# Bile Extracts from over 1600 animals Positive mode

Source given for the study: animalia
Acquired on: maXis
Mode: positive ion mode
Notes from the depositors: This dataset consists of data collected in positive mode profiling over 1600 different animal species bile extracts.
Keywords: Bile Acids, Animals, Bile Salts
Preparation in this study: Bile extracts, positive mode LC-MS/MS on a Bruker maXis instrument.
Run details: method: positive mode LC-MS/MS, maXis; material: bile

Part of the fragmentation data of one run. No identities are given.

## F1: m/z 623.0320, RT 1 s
Peak	Product m/z	Relative
1	540.0060	1000
2	623.0316	985
3	477.9888	432
4	558.0182	347
5	475.9948	254
6	393.9680	241
7	455.9877	209
8	415.9708	151
9	413.9767	144
10	331.9529	123
11	541.0061	119
12	351.9576	97
13	457.9792	77
14	478.9739	72

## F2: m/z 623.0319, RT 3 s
Peak	Product m/z	Relative
1	540.0055	1000
2	623.0322	956
3	477.9894	389
4	558.0146	339
5	475.9931	268
6	393.9700	231
7	455.9871	205
8	413.9765	148
9	415.9707	129
10	331.9552	122
11	541.0078	118
12	351.9617	116
13	289.9427	78
14	457.9830	73

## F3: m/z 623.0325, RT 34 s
Peak	Product m/z	Relative
1	540.0033	1000
2	623.0315	898
3	477.9871	369
4	558.0148	324
5	475.9936	244
6	455.9850	233
7	393.9681	231
8	413.9742	157
9	415.9689	151
10	331.9538	113
11	541.0106	112
12	289.9413	87
13	351.9590	86
14	457.9808	72

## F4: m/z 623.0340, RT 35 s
Peak	Product m/z	Relative
1	540.0074	1000
2	623.0333	941
3	477.9890	407
4	558.0175	370
5	393.9693	278
6	475.9924	254
7	455.9882	195
8	415.9711	159
9	541.0043	144
10	331.9531	141
11	413.9748	133
12	351.9600	109
13	289.9424	93
14	353.9529	73

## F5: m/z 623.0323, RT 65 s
Peak	Product m/z	Relative
1	540.0069	1000
2	623.0323	884
3	477.9880	379
4	558.0167	357
5	393.9697	276
6	475.9933	249
7	455.9865	210
8	413.9778	163
9	331.9533	150
10	541.0097	144
11	415.9707	140
12	351.9560	97
13	457.9877	76
14	289.9420	70

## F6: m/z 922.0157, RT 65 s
Peak	Product m/z	Relative
1	922.0151	1000
2	789.9579	44
3	791.0031	21
4	692.6223	19
5	421.4295	18
6	635.7257	17
7	382.1054	17
8	677.9739	16
9	744.0221	16

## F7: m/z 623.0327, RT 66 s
Peak	Product m/z	Relative
1	540.0057	1000
2	623.0309	844
3	477.9888	419
4	558.0181	335
5	475.9935	247
6	393.9677	213
7	455.9907	200
8	413.9773	142
9	331.9520	129
10	415.9719	128
11	541.0092	126
12	351.9611	111
13	289.9402	72
14	269.9362	67

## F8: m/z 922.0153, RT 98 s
Peak	Product m/z	Relative
1	922.0058	1000
2	789.9299	34
3	677.9824	24
4	757.2070	22

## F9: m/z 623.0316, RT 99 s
Peak	Product m/z	Relative
1	540.0070	1000
2	623.0340	933
3	477.9891	362
4	558.0164	307
5	475.9935	235
6	393.9695	224
7	455.9883	221
8	413.9763	158
9	331.9523	138
10	541.0098	137
11	415.9707	132
12	351.9593	78
13	289.9422	73
14	457.9855	73

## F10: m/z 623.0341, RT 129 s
Peak	Product m/z	Relative
1	540.0074	1000
2	623.0314	811
3	477.9893	404
4	558.0156	381
5	393.9704	229
6	475.9926	212
7	455.9867	212
8	413.9731	157
9	331.9534	139
10	415.9735	108
11	541.0121	107
12	351.9607	97
13	289.9449	71
14	457.9822	67

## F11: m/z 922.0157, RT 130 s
Peak	Product m/z	Relative
1	922.0126	1000
2	790.0190	42
3	677.9552	32
4	789.9318	29
5	515.2522	25
6	361.9322	24
7	656.8853	21

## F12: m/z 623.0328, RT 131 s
Peak	Product m/z	Relative
1	540.0049	1000
2	623.0330	943
3	477.9883	428
4	558.0184	374
5	393.9687	258
6	475.9939	254
7	455.9873	219
8	413.9776	160
9	415.9691	159
10	541.0093	142
11	331.9529	127
12	351.9611	125
13	289.9404	93
14	457.9832	66

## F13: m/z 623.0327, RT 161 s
Peak	Product m/z	Relative
1	540.0054	1000
2	623.0302	914
3	477.9898	415
4	558.0165	334
5	475.9935	278
6	393.9672	221
7	455.9876	197
8	415.9705	171
9	413.9768	153
10	331.9535	147
11	541.0010	120
12	457.9868	85
13	289.9412	68
14	351.9570	66

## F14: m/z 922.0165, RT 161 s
Peak	Product m/z	Relative
1	922.0114	1000
2	301.0731	641
3	302.0765	115
4	303.0708	83
5	303.0530	61
6	226.0235	46
7	302.0226	39
8	789.9941	28
9	678.0104	25
10	731.0123	23
11	562.4612	23
12	703.9397	21
13	378.8629	20
14	435.0887	19

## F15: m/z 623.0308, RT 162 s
Peak	Product m/z	Relative
1	540.0054	1000
2	623.0307	970
3	477.9870	409
4	558.0170	369
5	475.9915	249
6	455.9876	240
7	393.9684	233
8	413.9748	155
9	331.9530	123
10	415.9719	119
11	541.0092	106
12	351.9600	92
13	457.9823	84
14	289.9470	69

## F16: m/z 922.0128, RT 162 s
Peak	Product m/z	Relative
1	922.0139	1000
2	301.0708	305
3	302.0761	56
4	789.9634	29
5	300.9997	24
6	644.0079	22
7	582.6301	21
8	266.0728	21
9	291.1026	19

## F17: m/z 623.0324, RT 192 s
Peak	Product m/z	Relative
1	540.0053	1000
2	623.0314	902
3	477.9891	385
4	558.0180	377
5	475.9947	261
6	393.9684	257
7	455.9854	194
8	413.9748	170
9	415.9702	146
10	541.0135	126
11	331.9512	113
12	351.9556	108
13	289.9415	95
14	457.9803	73

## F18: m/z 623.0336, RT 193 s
Peak	Product m/z	Relative
1	540.0062	1000
2	623.0331	896
3	477.9913	435
4	558.0180	328
5	475.9928	269
6	393.9686	240
7	455.9863	209
8	415.9702	155
9	413.9756	147
10	331.9554	131
11	541.0074	108
12	351.9578	89
13	289.9400	80
14	457.9821	72

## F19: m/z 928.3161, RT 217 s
Peak	Product m/z	Relative
1	928.3234	1000
2	363.0659	75
3	228.9503	61
4	926.3495	60
5	213.0737	54
6	266.1002	50
7	129.1067	50
8	647.0901	50
9	926.2590	49
10	579.9957	47
11	197.0815	46
12	308.1495	46
13	380.1650	46

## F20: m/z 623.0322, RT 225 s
Peak	Product m/z	Relative
1	623.0327	1000
2	540.0056	989
3	477.9875	413
4	558.0162	403
5	475.9946	250
6	393.9691	236
7	455.9905	218
8	415.9728	172
9	413.9792	167
10	331.9521	157
11	541.0096	147
12	351.9588	124
13	457.9844	72
14	289.9428	66

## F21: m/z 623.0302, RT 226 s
Peak	Product m/z	Relative
1	623.0329	1000
2	540.0056	959
3	477.9871	442
4	558.0180	333
5	393.9683	248
6	455.9880	206
7	475.9908	199
8	413.9762	157
9	415.9710	152
10	541.0126	134
11	331.9529	115
12	351.9581	95
13	289.9433	71
14	290.9246	63

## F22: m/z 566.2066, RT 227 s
Peak	Product m/z	Relative
1	566.2031	1000
2	548.2094	148
3	550.2125	87
4	556.2276	86
5	161.1292	76
6	389.2185	63
7	530.2212	56
8	148.0006	54
9	149.1336	54
10	389.1548	53
11	444.0777	50
12	353.0019	49
13	548.1205	48
14	285.9503	46

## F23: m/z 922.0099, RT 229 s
Peak	Product m/z	Relative
1	922.0181	1000
2	572.2242	29
3	535.2157	27
4	306.1074	26
5	556.2353	26
6	894.5868	23
7	759.1304	23

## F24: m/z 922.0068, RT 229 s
Peak	Product m/z	Relative
1	922.0117	1000
2	789.9631	49
3	550.1818	27
4	677.9764	26
5	449.1982	22
6	303.1060	22
7	629.0195	22
8	560.1290	21
9	136.0766	21
10	445.1441	20
11	695.1567	20

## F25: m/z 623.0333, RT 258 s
Peak	Product m/z	Relative
1	623.0322	1000
2	540.0064	994
3	477.9902	398
4	558.0168	347
5	475.9944	239
6	393.9698	237
7	455.9874	193
8	413.9762	144
9	541.0089	142
10	331.9526	120
11	415.9695	113
12	351.9602	102
13	289.9422	63
14	353.9551	54

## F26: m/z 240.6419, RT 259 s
Peak	Product m/z	Relative
1	126.0225	1000
2	159.1174	238
3	145.0996	209
4	108.0089	186
5	161.1316	180
6	147.1181	146
7	199.1485	146
8	133.1057	143
9	157.1050	134
10	119.0879	112
11	185.1376	107
12	107.0848	105
13	131.0867	95
14	173.1335	94

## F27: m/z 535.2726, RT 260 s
Peak	Product m/z	Relative
1	148.0041	1000
2	484.2467	977
3	462.2665	912
4	502.2607	781
5	520.2723	661
6	518.2281	373
7	337.2507	351
8	463.2667	347
9	500.2144	273
10	395.2517	160
11	126.0219	146
12	480.2783	131
13	485.2571	115
14	519.2316	106

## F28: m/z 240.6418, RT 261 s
Peak	Product m/z	Relative
1	126.0221	1000
2	147.1162	255
3	159.1182	250
4	133.1037	203
5	108.0143	181
6	143.0820	154
7	183.1154	116
8	173.1301	111
9	135.1148	108
10	169.1037	106
11	149.1337	95
12	95.0884	86
13	171.1190	85
14	105.0688	82

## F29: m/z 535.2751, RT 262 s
Peak	Product m/z	Relative
1	148.0019	1000
2	502.2523	850
3	484.2525	804
4	462.2662	689
5	520.2679	629
6	337.2505	298
7	463.2669	298
8	413.2614	285
9	395.2482	280
10	480.2801	227
11	159.1170	145
12	500.2208	135
13	518.2258	133
14	377.2464	127

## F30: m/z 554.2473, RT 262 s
Peak	Product m/z	Relative
1	554.2416	1000
2	536.2236	263
3	337.2455	119
4	197.0786	111
5	552.2141	106
6	534.2099	105
7	148.0009	98
8	542.2447	84
9	534.1777	78
10	109.0988	72
11	201.1578	70
12	126.0237	68
13	518.2391	68
14	121.1028	67

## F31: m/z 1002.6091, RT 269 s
Peak	Product m/z	Relative
1	464.2812	1000
2	465.2845	330
3	482.2916	152
4	466.2825	95
5	483.2943	47
6	500.3013	32
7	339.2662	24

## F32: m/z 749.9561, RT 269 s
Peak	Product m/z	Relative
1	464.2806	1000
2	465.2841	298
3	482.2917	128
4	466.2811	92
5	483.2961	48
6	339.2681	35

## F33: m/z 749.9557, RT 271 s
Peak	Product m/z	Relative
1	464.2807	1000
2	465.2834	293
3	482.2921	125
4	466.2823	92
5	483.2960	39
6	339.2650	34
7	500.3020	22
8	201.1649	22

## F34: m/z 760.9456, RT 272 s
Peak	Product m/z	Relative
1	464.2805	1000
2	522.2858	618
3	465.2831	305
4	504.2734	283
5	486.2632	265
6	523.2864	196
7	482.2900	131
8	466.2822	80
9	505.2769	71
10	487.2667	68
11	524.2875	62
12	148.0038	45
13	483.2945	36
14	339.2664	33

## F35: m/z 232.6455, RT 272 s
Peak	Product m/z	Relative
1	126.0216	1000
2	147.1174	197
3	159.1146	189
4	145.0990	172
5	161.1328	169
6	107.0858	161
7	108.0103	158
8	201.1608	144
9	105.0715	110
10	119.0880	107
11	133.1021	92
12	173.1329	89
13	187.1454	87
14	174.1336	86

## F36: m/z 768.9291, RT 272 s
Peak	Product m/z	Relative
1	464.2807	1000
2	465.2834	315
3	522.2850	125
4	466.2812	73
5	502.2274	72
6	482.2897	70
7	339.2638	64
8	504.2766	52
9	201.1669	47
10	208.0650	34
11	486.2678	34
12	503.2234	29
13	523.3004	27
14	520.2369	25

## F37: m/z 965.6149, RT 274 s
Peak	Product m/z	Relative
1	412.2823	1000
2	430.2932	604
3	413.2858	258
4	448.3040	202
5	337.2510	198
6	466.3129	195
7	431.2981	177
8	464.2818	172
9	467.3172	65
10	465.2846	57
11	338.2528	54
12	449.3030	52
13	414.2879	47
14	319.2404	38

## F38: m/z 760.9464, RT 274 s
Peak	Product m/z	Relative
1	464.2812	1000
2	522.2855	661
3	465.2835	349
4	504.2747	291
5	486.2615	219
6	523.2892	198
7	482.2899	154
8	505.2811	93
9	487.2696	88
10	466.2809	82
11	483.2921	49
12	524.2872	48
13	339.2679	43
14	506.2776	41

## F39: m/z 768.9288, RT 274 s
Peak	Product m/z	Relative
1	464.2820	1000
2	465.2845	261
3	522.2841	161
4	466.2816	110
5	486.2667	76
6	504.2716	75
7	502.2298	75
8	482.2923	72
9	339.2663	54
10	523.2880	39
11	201.1552	35
12	208.0624	27
13	467.2839	27
14	175.1477	23

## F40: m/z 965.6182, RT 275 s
Peak	Product m/z	Relative
1	412.2830	1000
2	430.2926	538
3	413.2857	289
4	464.2815	288
5	466.3135	194
6	448.3006	184
7	431.2930	168
8	337.2511	162
9	465.2839	96
10	338.2498	58
11	319.2423	57
12	449.3070	55
13	467.3228	49
14	464.2192	46

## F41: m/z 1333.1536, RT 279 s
Peak	Product m/z	Relative
1	464.2832	1000
2	999.6082	812
3	482.2919	739
4	500.3035	449
5	1000.6086	419
6	465.2854	350
7	483.2975	207
8	1001.6049	200
9	484.2992	84
10	501.3078	83
11	981.5970	66
12	1002.6120	65
13	502.2915	57
14	466.2886	48

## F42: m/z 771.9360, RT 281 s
Peak	Product m/z	Relative
1	464.2823	1000
2	522.2844	557
3	465.2855	309
4	504.2777	221
5	523.2906	153
6	486.2666	127
7	466.2798	90
8	339.2666	77
9	502.2329	71
10	482.2887	65
11	487.2670	58
12	544.2722	56
13	208.0648	54
14	524.2845	50

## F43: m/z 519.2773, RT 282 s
Peak	Product m/z	Relative
1	486.2635	1000
2	148.0038	706
3	464.2820	650
4	502.2307	272
5	504.2732	249
6	465.2847	191
7	339.2670	145
8	201.1622	132
9	487.2672	97
10	466.2847	92
11	503.2301	87
12	175.1493	86
13	126.0220	85
14	215.1790	80

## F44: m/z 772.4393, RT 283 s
Peak	Product m/z	Relative
1	464.2832	1000
2	522.2878	756
3	465.2845	333
4	504.2735	267
5	486.2617	198
6	523.2917	177
7	482.2923	99
8	466.2830	99
9	487.2653	82
10	505.2875	73
11	502.2343	70
12	524.2943	66
13	340.2692	47
14	544.2755	45

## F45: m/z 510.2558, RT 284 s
Peak	Product m/z	Relative
1	486.2636	1000
2	474.2298	856
3	201.1624	806
4	464.2830	548
5	148.0045	464
6	487.2674	356
7	504.2831	311
8	486.2189	291
9	465.2887	287
10	504.2607	263
11	349.2076	231
12	475.2307	229
13	126.0212	200
14	206.0472	174

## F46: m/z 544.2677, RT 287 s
Peak	Product m/z	Relative
1	544.2686	1000
2	526.2509	69
3	542.2545	45
4	462.3312	30
5	541.2601	26
6	542.1669	25
7	524.2262	24
8	508.2327	23
9	542.2101	22
10	518.1870	21
11	211.1404	20
12	298.2445	18
13	105.0790	18
14	297.1224	18

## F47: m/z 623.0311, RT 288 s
Peak	Product m/z	Relative
1	540.0062	1000
2	623.0336	963
3	477.9888	423
4	558.0148	372
5	475.9917	270
6	393.9694	219
7	455.9854	168
8	415.9727	166
9	541.0093	148
10	413.9761	143
11	331.9516	123
12	289.9416	95
13	351.9590	84
14	559.0259	71

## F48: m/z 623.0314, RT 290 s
Peak	Product m/z	Relative
1	540.0059	1000
2	623.0316	887
3	477.9884	424
4	558.0149	307
5	393.9719	248
6	475.9962	203
7	455.9878	191
8	413.9786	141
9	289.9415	115
10	415.9703	113
11	351.9628	100
12	331.9512	99
13	541.0108	89
14	457.9842	59

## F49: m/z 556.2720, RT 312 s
Peak	Product m/z	Relative
1	457.3231	1000
2	458.3293	271
3	475.3474	183
4	524.2429	172
5	184.0702	170
6	475.3167	168
7	455.3109	112
8	518.2243	97
9	456.2903	96
10	251.1556	94
11	381.3118	91
12	457.2458	91
13	134.9762	80
14	516.1892	80

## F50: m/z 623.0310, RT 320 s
Peak	Product m/z	Relative
1	540.0056	1000
2	623.0316	949
3	477.9883	342
4	558.0156	318
5	393.9662	253
6	475.9926	192
7	455.9874	179
8	413.9739	134
9	541.0114	133
10	351.9586	114
11	415.9735	113
12	331.9507	108
13	457.9832	93
14	289.9381	78

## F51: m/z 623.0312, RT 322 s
Peak	Product m/z	Relative
1	540.0057	1000
2	623.0316	948
3	477.9883	460
4	558.0153	357
5	475.9934	244
6	455.9869	230
7	393.9678	194
8	415.9704	156
9	413.9782	143
10	541.0107	137
11	331.9531	136
12	351.9587	71
13	395.9640	71
14	289.9463	66

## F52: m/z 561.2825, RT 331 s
Peak	Product m/z	Relative
1	142.9381	1000
2	561.2891	125
3	441.3215	104
4	505.2305	86
5	148.0024	69
6	144.9333	55
7	160.9514	45
8	528.3166	38
9	559.2664	33
10	365.3174	28
11	104.1066	25
12	217.1090	24
13	133.1025	22
14	506.2166	22

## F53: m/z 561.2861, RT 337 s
Peak	Product m/z	Relative
1	142.9391	1000
2	561.2792	240
3	140.0670	116
4	528.3102	94
5	441.3281	82
6	538.2520	69
7	328.1484	62
8	441.3083	61
9	477.1942	61
10	140.0434	60
11	104.0636	59
12	479.2977	55
13	251.1784	53
14	311.0018	51

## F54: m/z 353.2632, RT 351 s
Peak	Product m/z	Relative
1	353.2631	1000
2	351.2313	88
3	114.0712	71
4	271.1050	67
5	215.1816	55
6	114.0500	54
7	198.0153	53

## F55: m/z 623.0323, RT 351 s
Peak	Product m/z	Relative
1	623.0320	1000
2	540.0051	981
3	477.9871	397
4	558.0167	379
5	475.9953	285
6	393.9713	213
7	455.9880	211
8	413.9734	146
9	541.0093	145
10	331.9500	132
11	415.9670	128
12	351.9581	104
13	457.9860	76
14	287.9456	75

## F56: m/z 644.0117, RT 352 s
Peak	Product m/z	Relative
1	339.2896	1000
2	188.0930	332
3	340.2946	298
4	540.3050	187
5	152.0638	167
6	206.0983	167
7	558.3158	152
8	341.2900	147
9	122.0619	121
10	189.0948	100
11	294.0894	99
12	140.0708	90
13	220.0324	86
14	276.0661	83

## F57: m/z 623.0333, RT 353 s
Peak	Product m/z	Relative
1	540.0035	1000
2	623.0300	985
3	477.9865	360
4	558.0164	348
5	393.9691	262
6	475.9939	246
7	455.9825	202
8	413.9772	202
9	415.9706	174
10	331.9537	119
11	541.0050	96
12	457.9789	86
13	351.9621	74
14	478.9840	72

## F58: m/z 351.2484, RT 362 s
Peak	Product m/z	Relative
1	351.2468	1000
2	184.0736	50
3	349.2357	43
4	263.2024	35
5	263.1581	33
6	207.0168	32
7	104.1098	29
8	349.3301	29
9	241.0607	28
10	332.2513	28
11	349.2685	27
12	311.0287	26

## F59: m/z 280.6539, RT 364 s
Peak	Product m/z	Relative
1	184.0725	1000
2	216.9769	374
3	104.1080	348
4	190.9638	321
5	228.9765	305
6	149.0139	275
7	112.9863	189
8	185.0761	181
9	131.0028	137
10	163.0134	132
11	135.1230	130
12	258.0478	116
13	240.0960	114
14	125.0004	108

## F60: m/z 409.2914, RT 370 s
Peak	Product m/z	Relative
1	409.2896	1000
2	293.2481	454
3	407.2711	259
4	291.2221	257
5	139.0355	215
6	321.2386	145
7	407.2296	123
8	125.0005	98
9	184.0732	96
10	140.0428	89
11	319.2104	67
12	343.2733	65
13	265.2734	63
14	295.2429	61

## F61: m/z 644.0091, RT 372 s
Peak	Product m/z	Relative
1	341.3008	1000
2	188.0923	429
3	122.0583	174
4	342.3100	134
5	152.0694	130
6	560.3234	116
7	140.0690	108
8	561.3285	95
9	294.0717	95
10	206.1033	85
11	542.3247	73
12	206.0805	72
13	220.0300	67
14	189.0883	57

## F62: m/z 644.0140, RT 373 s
Peak	Product m/z	Relative
1	341.3015	1000
2	188.0920	360
3	342.3067	288
4	542.3215	201
5	560.3375	200
6	122.0625	179
7	206.0996	133
8	152.0661	106
9	220.0376	94
10	140.0686	78
11	294.0711	78
12	250.0454	76
13	644.0145	53
14	294.0450	52

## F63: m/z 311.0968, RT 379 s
Peak	Product m/z	Relative
1	279.0723	1000
2	280.0757	176
3	311.0989	143
4	264.0474	59
5	149.0209	45
6	257.0694	43
7	278.9855	40
8	259.0680	38
9	255.9709	36
10	239.0696	33
11	265.0649	33
12	281.0818	30
13	256.0005	28
14	280.0242	27

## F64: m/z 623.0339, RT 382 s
Peak	Product m/z	Relative
1	623.0307	1000
2	540.0057	932
3	477.9911	364
4	558.0167	331
5	475.9866	228
6	393.9690	215
7	455.9859	164
8	541.0086	146
9	331.9548	142
10	413.9672	120
11	415.9710	117
12	289.9422	108
13	351.9583	100
14	559.0237	67

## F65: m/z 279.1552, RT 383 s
Peak	Product m/z	Relative
1	149.0227	1000
2	190.9643	124
3	150.0225	108
4	172.9531	50
5	121.0322	44
6	228.9710	33
7	216.9857	27
8	255.2048	27
9	136.9282	25
10	167.0323	23
11	184.0630	23
12	120.9952	21

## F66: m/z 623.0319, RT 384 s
Peak	Product m/z	Relative
1	540.0065	1000
2	623.0330	952
3	477.9904	350
4	558.0140	301
5	475.9926	237
6	455.9885	191
7	393.9713	171
8	413.9757	150
9	541.0076	137
10	415.9731	133
11	331.9539	98
12	184.0709	97
13	351.9611	82
14	289.9436	66

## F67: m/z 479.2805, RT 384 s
Peak	Product m/z	Relative
1	341.3002	1000
2	381.3184	665
3	310.3077	237
4	382.3234	210
5	245.2271	206
6	161.1303	173
7	161.0973	133
8	189.1679	111
9	107.0864	99
10	341.2393	89
11	175.1143	78
12	269.1933	64
13	255.2102	62
14	133.1010	61

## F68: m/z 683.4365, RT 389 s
Peak	Product m/z	Relative
1	683.4377	1000
2	184.0729	98
3	622.0394	96
4	407.2349	47
5	487.2655	47
6	222.1465	44
7	649.4202	43
8	185.0829	42
9	131.9778	40
10	200.9350	40
11	98.1012	38
12	429.1326	37

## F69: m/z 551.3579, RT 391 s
Peak	Product m/z	Relative
1	551.3503	1000
2	184.0721	990
3	104.1041	297
4	125.0012	79
5	295.1823	48
6	112.0421	46
7	100.9924	45
8	465.2314	45
9	367.3279	44
10	120.9737	43
11	455.3074	42
12	135.0036	42
13	183.0967	42
14	549.2649	40

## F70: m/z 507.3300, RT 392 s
Peak	Product m/z	Relative
1	507.3297	1000
2	184.0722	308
3	104.1047	179
4	461.2713	83
5	188.0592	59
6	492.3817	54
7	182.0628	53
8	488.4354	50
9	173.9537	46

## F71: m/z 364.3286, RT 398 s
Peak	Product m/z	Relative
1	364.3282	1000
2	139.0748	111
3	126.0677	74
4	294.3149	48
5	140.0814	35
6	336.3304	31
7	127.0687	15
8	337.3379	15
9	264.2657	13
10	153.0880	11
11	112.0914	11
12	139.0365	10
13	294.2858	10
14	124.0520	8

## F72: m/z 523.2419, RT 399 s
Peak	Product m/z	Relative
1	184.0732	1000
2	142.9397	384
3	523.2471	214
4	341.2946	84
5	104.1049	80
6	148.0029	80
7	486.2692	72
8	486.2390	49
9	521.3169	39
10	186.0164	36
11	339.2856	36
12	125.0036	31
13	184.0165	31
14	106.0539	29

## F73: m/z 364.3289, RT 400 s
Peak	Product m/z	Relative
1	364.3296	1000
2	139.0757	109
3	294.3069	55
4	336.3356	45
5	156.0688	33
6	264.2693	30
7	295.3019	29
8	126.0684	23
9	305.3183	16
10	337.3332	15
11	102.9516	15
12	292.3019	15
13	188.9603	14
14	124.0536	13

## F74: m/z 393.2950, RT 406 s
Peak	Product m/z	Relative
1	393.2940	1000
2	391.2745	93
3	305.2424	89
4	264.2694	60
5	139.0342	59
6	124.9982	56
7	189.1033	50
8	391.1840	44
9	98.9748	43
10	156.0661	43
11	391.2171	41
12	278.2403	40
13	306.8103	40
14	110.0632	39

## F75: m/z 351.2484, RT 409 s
Peak	Product m/z	Relative
1	351.2495	1000
2	139.0359	277
3	184.0722	146
4	264.2619	77
5	185.0700	60
6	265.2697	49
7	349.3456	45
8	187.0704	44
9	145.0491	41
10	319.1291	41
11	263.1949	40

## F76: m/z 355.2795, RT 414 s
Peak	Product m/z	Relative
1	355.2789	1000
2	109.1033	109
3	125.0618	100
4	123.1152	94
5	175.1513	77
6	184.0770	74
7	179.1770	73
8	125.0933	72
9	126.0027	70
10	169.0838	65
11	147.1150	61
12	107.0936	60
13	105.0757	52
14	268.9701	52

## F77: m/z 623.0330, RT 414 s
Peak	Product m/z	Relative
1	540.0027	1000
2	623.0364	895
3	477.9861	443
4	558.0175	363
5	393.9709	302
6	475.9922	240
7	455.9836	219
8	415.9735	188
9	413.9772	174
10	331.9538	127
11	351.9608	111
12	540.9881	90
13	353.9592	64
14	269.9402	61

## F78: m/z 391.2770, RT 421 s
Peak	Product m/z	Relative
1	391.2814	1000
2	184.0740	165
3	264.2633	102
4	257.9982	55
5	335.1998	53

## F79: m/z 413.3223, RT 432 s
Peak	Product m/z	Relative
1	413.3210	1000
2	178.1136	49

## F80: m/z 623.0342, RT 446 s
Peak	Product m/z	Relative
1	623.0340	1000
2	540.0110	975
3	558.0174	380
4	477.9873	375
5	393.9685	315
6	455.9828	214
7	331.9514	199
8	475.9871	155
9	413.9753	132
10	415.9735	116
11	541.0143	115
12	478.9900	113
13	287.9502	96
14	351.9612	89

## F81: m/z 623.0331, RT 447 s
Peak	Product m/z	Relative
1	623.0331	1000
2	540.0056	782
3	477.9877	361
4	558.0145	330
5	393.9709	312
6	475.9955	262
7	415.9746	162
8	455.9840	123
9	351.9614	120
10	541.0133	118
11	413.9737	115
12	331.9553	109
13	329.9514	67
14	291.9380	65

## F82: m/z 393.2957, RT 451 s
Peak	Product m/z	Relative
1	393.2919	1000
2	139.0368	335
3	184.0716	33
4	174.9910	21
5	149.0221	19
6	305.2434	17
7	327.1558	16
8	140.0315	16
9	264.2697	15
10	309.1428	15
11	264.2456	13
12	161.0089	12
13	184.0294	12
14	306.2228	11

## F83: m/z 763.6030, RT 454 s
Peak	Product m/z	Relative
1	184.0728	1000
2	393.2943	880
3	394.3024	231
4	139.0342	135
5	146.9808	96
6	185.0742	88
7	395.2963	56
8	186.0800	43
9	393.2130	34
10	707.4621	31
11	216.9299	27
12	583.4748	27
13	226.9504	26
14	584.4569	24

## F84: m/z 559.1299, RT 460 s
Peak	Product m/z	Relative
1	559.1321	1000
2	227.0450	68
3	140.0672	49
4	335.1945	40

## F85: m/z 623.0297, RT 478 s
Peak	Product m/z	Relative
1	623.0314	1000
2	540.0031	974
3	477.9908	396
4	558.0220	342
5	413.9746	256
6	455.9911	243
7	475.9863	238
8	393.9707	183
9	415.9710	174
10	331.9543	142
11	289.9404	132
12	540.9974	116
13	333.9457	96
14	457.9875	92

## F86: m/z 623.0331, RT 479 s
Peak	Product m/z	Relative
1	540.0014	1000
2	623.0308	807
3	477.9841	455
4	475.9908	382
5	558.0140	354
6	455.9908	337
7	393.9685	274
8	539.9377	233
9	413.9786	204
10	541.0161	146
11	351.9660	143
12	290.9265	114
13	331.9343	110
14	331.9587	105

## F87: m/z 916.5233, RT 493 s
Peak	Product m/z	Relative
1	780.5510	1000
2	146.9803	846
3	597.4884	656
4	721.4847	556
5	781.5529	533
6	598.4889	355
7	722.4788	301
8	575.5096	146
9	782.5499	125
10	164.9872	106
11	576.4922	103
12	597.4044	99
13	723.4979	99
14	599.4832	85

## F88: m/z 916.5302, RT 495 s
Peak	Product m/z	Relative
1	780.5538	1000
2	146.9814	685
3	597.4822	430
4	721.4771	338
5	781.5590	327
6	722.4782	188
7	782.5616	185
8	598.4865	137
9	575.4971	127
10	576.5048	86
11	324.9963	67
12	465.2328	48
13	781.3973	47
14	780.3507	47

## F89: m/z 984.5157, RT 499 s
Peak	Product m/z	Relative
1	780.5555	1000
2	721.4888	403
3	781.5626	396
4	146.9830	314
5	597.4800	207
6	782.5637	169
7	722.4862	145
8	575.4767	89
9	598.4801	76
10	597.4103	58
11	783.5497	53
12	806.5471	51
13	599.4852	47
14	465.2562	41

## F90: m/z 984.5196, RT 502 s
Peak	Product m/z	Relative
1	780.5504	1000
2	781.5550	477
3	721.4730	327
4	146.9806	312
5	597.4874	292
6	782.5579	148
7	722.4955	137
8	781.4456	103
9	598.5005	78
10	575.4944	72
11	780.3518	69
12	576.5162	65
13	723.4976	64
14	597.4035	61

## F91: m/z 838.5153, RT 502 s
Peak	Product m/z	Relative
1	146.9792	1000
2	780.5526	737
3	184.0708	613
4	597.4875	497
5	721.4646	449
6	597.4508	272
7	575.5118	242
8	722.4813	208
9	782.5659	200
10	781.5754	195
11	652.6039	173
12	598.4854	172
13	226.9498	131
14	780.4202	110
